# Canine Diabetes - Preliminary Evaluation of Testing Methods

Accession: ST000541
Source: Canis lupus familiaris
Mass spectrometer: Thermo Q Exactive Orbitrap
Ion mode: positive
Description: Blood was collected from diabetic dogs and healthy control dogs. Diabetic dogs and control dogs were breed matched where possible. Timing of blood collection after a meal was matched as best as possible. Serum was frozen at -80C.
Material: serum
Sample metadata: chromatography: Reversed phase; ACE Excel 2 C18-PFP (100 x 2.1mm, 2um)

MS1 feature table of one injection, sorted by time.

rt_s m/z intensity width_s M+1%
422 129.0547 2.5e5 2 -
422 248.1307 2.1e5 2 16
422 111.0435 2.0e5 3 -
423 284.2060 2.5e5 2 14
423 208.1327 1.6e5 4 -
424 239.1482 8.1e5 2 12
424 261.1301 7.3e5 2 13
424 256.1747 5.7e5 2 14
424 88.0757 2.1e5 41 -
424 136.0728 2.0e5 3 -
424 182.0808 4.7e5 2 8
424 223.1069 2.0e5 2 -
424 165.5414 1.2e6 2 14
424 154.0334 5.7e5 2 18
424 107.0487 3.0e5 2 8
424 232.0574 2.3e5 2 -
425 145.0282 6.1e5 2 -
425 113.0595 6.8e5 3 6
425 126.0386 3.2e5 2 -
426 160.0965 1.3e6 2 7
426 142.0860 2.5e5 2 11
426 140.5518 2.8e5 2 -
426 158.9610 1.0e6 202 -
426 82.0221 3.8e5 4 -
427 194.0783 3.9e5 2 -
427 172.0963 4.2e5 2 9
428 230.1381 3.9e5 2 14
428 188.0426 3.0e5 2 -
428 247.1281 6.1e5 2 13
428 88.0757 2.1e5 6 -
429 261.1436 5.3e5 2 12
430 302.1953 3.0e5 2 16
430 77.9985 1.8e5 14 -
430 255.1331 7.9e5 2 12
430 237.1226 3.1e5 2 15
430 167.0444 2.3e5 2 -
431 212.1387 3.1e5 2 10
431 236.0944 6.2e5 2 10
431 231.1697 7.4e5 2 12
431 91.5237 1.8e5 67 -
